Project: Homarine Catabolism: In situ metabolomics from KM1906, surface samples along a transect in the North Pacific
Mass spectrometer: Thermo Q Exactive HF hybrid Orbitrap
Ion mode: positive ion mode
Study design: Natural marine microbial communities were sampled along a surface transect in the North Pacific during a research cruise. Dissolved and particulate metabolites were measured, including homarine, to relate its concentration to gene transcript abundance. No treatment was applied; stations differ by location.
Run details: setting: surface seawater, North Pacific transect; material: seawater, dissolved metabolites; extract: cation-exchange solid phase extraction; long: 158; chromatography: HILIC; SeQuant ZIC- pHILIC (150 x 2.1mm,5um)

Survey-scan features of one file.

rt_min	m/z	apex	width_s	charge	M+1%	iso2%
1.79	154.123	6.2e4	11	-	-	-
1.79	161.096	5.8e4	22	-	-	-
1.79	166.144	5.6e4	5	-	-	-
1.79	186.149	5.5e4	15	-	-	-
1.79	146.118	5.0e4	6	-	-	-
1.79	165.091	4.5e4	22	-	-	-
1.79	288.290	3.7e4	28	-	-	-
1.79	203.139	3.7e4	12	-	-	-
1.79	111.044	3.6e4	11	-	-	-
1.79	93.070	3.3e4	43	-	-	-
1.79	333.148	3.3e4	10	-	-	-
1.79	288.217	3.2e4	21	-	-	-
1.79	304.176	2.9e4	17	-	-	-
1.79	318.238	2.9e4	6	-	-	-
1.79	87.045	2.7e4	16	-	-	-
1.79	127.112	2.5e4	4	-	-	-
1.79	177.128	2.3e4	20	-	-	-
1.79	81.070	2.2e4	13	-	-	-
1.80	150.091	5.7e4	14	-	-	-
1.80	241.228	4.9e4	9	-	-	-
1.80	229.144	3.6e4	19	-	-	-
1.80	131.163	3.4e4	68	-	-	-
1.80	172.146	2.9e4	7	-	-	-
1.80	202.180	2.6e4	38	-	-	-
1.80	241.180	2.4e4	19	-	-	-
1.80	227.128	2.4e4	15	-	-	-
1.80	98.061	2.2e4	12	-	-	-
1.80	255.075	2.2e4	8	-	-	-
1.80	204.123	2.1e4	4	-	-	-
1.80	313.176	2.0e4	9	-	-	-
1.82	141.114	7.5e4	59	-	-	-
1.82	287.162	3.8e4	14	-	-	-
1.83	367.332	7.7e4	8	-	-	-
1.83	135.096	6.3e4	9	-	-	-
1.83	215.176	4.7e4	12	-	-	-
1.83	159.102	2.7e4	7	-	-	-
1.83	680.481	2.2e4	25	-	-	-
1.83	201.160	2.1e4	6	-	-	-
1.85	121.101	6.6e4	16	-	-	-
1.85	331.215	5.6e4	10	-	-	-
1.85	141.091	5.5e4	10	-	-	-
1.85	136.076	4.7e4	11	-	-	-
1.85	166.123	3.5e4	14	-	-	-
1.85	176.107	3.5e4	10	-	-	-
1.85	213.113	3.2e4	4	-	-	-
1.85	388.212	3.0e4	21	-	-	-
1.85	294.155	2.6e4	5	-	-	-
1.87	286.118	7.5e4	126	-	-	-
1.87	264.069	7.4e4	7	-	-	-
1.87	152.128	7.0e4	6	-	-	-
1.87	139.075	5.6e4	8	-	-	-
1.87	158.097	5.2e4	12	-	-	-
1.87	302.185	4.9e4	11	-	-	-
1.87	208.133	4.9e4	12	-	-	-
1.87	218.175	4.8e4	13	-	-	-
1.87	237.196	4.1e4	19	-	-	-
1.87	258.170	3.7e4	23	-	-	-
1.87	232.155	3.3e4	17	-	-	-
1.87	153.128	3.1e4	26	-	-	-
1.87	301.178	2.9e4	10	-	-	-
1.87	324.167	2.8e4	9	-	-	-
1.87	236.128	2.7e4	20	-	-	-
1.87	304.248	2.6e4	24	-	-	-
1.87	183.522	2.2e4	4	-	-	-
1.87	254.175	2.1e4	21	-	-	-
1.87	257.223	1.8e4	8	-	-	-
1.88	223.154	5.7e4	12	-	-	-
1.88	222.091	4.3e4	9	-	-	-
1.88	170.154	3.5e4	19	-	-	-
1.88	133.084	3.4e4	7	-	-	-
1.88	335.979	3.2e4	16	-	-	-
1.88	300.169	3.0e4	15	-	-	-
1.88	273.254	3.0e4	26	-	-	-
1.88	238.180	3.0e4	8	-	-	-
1.88	339.088	2.6e4	7	-	-	-
1.88	116.053	2.2e4	7	-	-	-
1.90	348.249	6.3e4	9	-	-	-
1.90	168.138	3.3e4	21	-	-	-
1.90	168.946	2.5e4	10	-	-	-
1.90	112.112	2.1e4	7	-	-	-
1.91	128.107	6.5e4	19	-	-	-
1.91	162.091	5.5e4	8	-	-	-
1.91	84.057	4.0e4	7	-	-	-
1.91	298.157	3.1e4	9	-	-	-
1.91	354.099	2.7e4	22	-	-	-
1.91	157.122	2.5e4	8	-	-	-
1.91	303.191	2.2e4	5	-	-	-
1.91	199.054	2.2e4	21	-	-	-
1.91	327.201	2.1e4	6	-	-	-
1.91	159.113	2.0e4	7	-	-	-
1.93	152.107	6.0e4	11	-	-	-
1.93	96.056	5.9e4	18	-	-	-
1.93	156.081	5.7e4	8	-	-	-
1.93	115.076	5.4e4	25	-	-	-
1.93	69.045	4.8e4	7	-	-	-
1.93	171.138	4.4e4	14	-	-	-
1.93	226.053	4.3e4	9	-	-	-
1.93	107.061	4.2e4	15	-	-	-
1.93	148.112	3.5e4	34	-	-	-
1.93	290.196	3.4e4	23	-	-	-
1.93	318.028	3.3e4	17	-	-	-
1.93	110.072	3.2e4	55	-	-	-
1.93	111.067	3.1e4	17	-	-	-
1.93	199.133	2.9e4	16	-	-	-
1.93	134.097	2.8e4	8	-	-	-
1.93	128.144	2.6e4	10	-	-	-
1.93	68.050	2.5e4	9	-	-	-
1.93	187.133	2.0e4	5	-	-	-
1.93	216.123	1.9e4	6	-	-	-
1.94	345.169	8.0e4	8	1	36	-
1.94	125.060	7.1e4	6	-	-	-
1.94	144.081	6.2e4	10	-	-	-
1.94	121.029	6.2e4	7	-	-	-
1.94	116.071	4.2e4	39	-	-	-
1.94	125.036	3.3e4	4	-	-	-
1.94	220.097	3.1e4	6	-	-	-
1.94	71.069	2.8e4	8	-	-	-
1.94	127.076	2.7e4	19	-	-	-
1.94	240.066	2.7e4	5	-	-	-
1.94	91.051	2.3e4	27	-	-	-
1.94	84.057	2.2e4	13	-	-	-
1.96	283.175	7.3e4	7	-	-	-
1.96	105.070	3.6e4	29	-	-	-
1.96	211.144	3.3e4	6	-	-	-
1.96	227.970	2.9e4	4	-	-	-
1.96	268.997	2.5e4	5	-	-	-
1.96	135.117	2.2e4	32	-	-	-
1.97	224.186	2.9e4	10	-	-	-
1.97	112.051	2.8e4	22	-	-	-
1.99	154.086	7.1e4	9	-	-	-
1.99	209.139	3.6e4	6	-	-	-
1.99	168.066	3.4e4	10	-	-	-
1.99	150.085	3.3e4	8	-	-	-
1.99	285.148	2.6e4	6	-	-	-
1.99	219.048	2.5e4	17	-	-	-
1.99	150.128	2.3e4	7	-	-	-
1.99	376.211	2.3e4	10	-	-	-
1.99	264.160	1.9e4	15	-	-	-
2.00	125.096	6.1e4	13	-	-	-
2.00	343.296	5.4e4	25	-	-	-
2.00	214.180	5.1e4	15	-	-	-
2.00	130.065	4.8e4	7	-	-	-
2.00	121.086	3.4e4	5	-	-	-
2.00	174.149	3.0e4	20	-	-	-
2.00	186.185	2.8e4	19	-	-	-
2.00	196.076	2.7e4	6	-	-	-
2.00	137.107	2.4e4	17	-	-	-
2.00	248.128	2.3e4	11	-	-	-
2.00	314.148	2.2e4	16	-	-	-
2.00	193.002	1.8e4	11	-	-	-
2.00	125.082	1.8e4	10	-	-	-
2.00	86.084	1.7e4	6	-	-	-
2.02	148.076	4.7e4	9	-	-	-
2.02	85.065	4.0e4	8	-	-	-
2.02	375.205	3.6e4	12	-	-	-
2.02	288.113	3.0e4	24	-	-	-
2.02	161.117	2.8e4	9	-	-	-
2.02	276.066	2.5e4	10	-	-	-
2.02	709.515	1.5e4	6	-	-	-
2.03	149.096	4.4e4	24	-	-	-
2.03	138.085	3.4e4	23	-	-	-
2.03	111.044	3.3e4	12	-	-	-
2.03	177.102	2.6e4	19	-	-	-
2.03	338.056	1.6e4	6	-	-	-
2.03	292.212	1.6e4	6	-	-	-
2.05	384.359	3.4e4	94	-	-	-
2.05	220.155	3.3e4	12	-	-	-
2.05	84.058	2.9e4	10	-	-	-
2.05	183.055	2.0e4	10	-	-	-
2.05	339.088	2.0e4	5	-	-	-
2.05	235.081	2.0e4	6	-	-	-
2.05	360.181	1.7e4	8	-	-	-
2.05	128.071	1.6e4	9	-	-	-
2.06	153.102	3.3e4	27	-	-	-
2.06	453.344	2.9e4	13	-	-	-
2.06	255.076	2.4e4	6	-	-	-
2.06	181.134	2.3e4	11	-	-	-
2.06	208.170	2.2e4	6	-	-	-
2.06	232.155	1.8e4	9	-	-	-
2.08	207.092	6.3e4	11	-	-	-
2.08	296.141	5.1e4	14	-	-	-
2.08	127.039	3.5e4	5	-	-	-
2.09	286.012	7.7e4	10	-	-	-
2.09	117.091	6.3e4	7	-	-	-
2.09	126.128	3.9e4	27	-	-	-
2.09	157.170	2.1e4	11	-	-	-
2.09	264.123	2.1e4	7	-	-	-
2.09	145.076	2.0e4	12	-	-	-
2.09	197.117	1.8e4	16	-	-	-
2.11	271.167	2.8e4	11	-	-	-
2.11	388.212	2.6e4	6	-	-	-
2.11	536.167	2.1e4	11	-	-	-
2.13	103.087	7.0e4	7	-	-	-
2.13	182.139	5.1e4	6	-	-	-
2.13	160.133	4.4e4	25	-	-	-
2.13	440.045	4.0e4	4	-	-	-
2.13	179.118	2.6e4	25	-	-	-
2.13	244.064	2.6e4	4	-	-	-
2.13	254.139	2.1e4	4	-	-	-
2.13	227.351	2.1e4	15	-	-	-
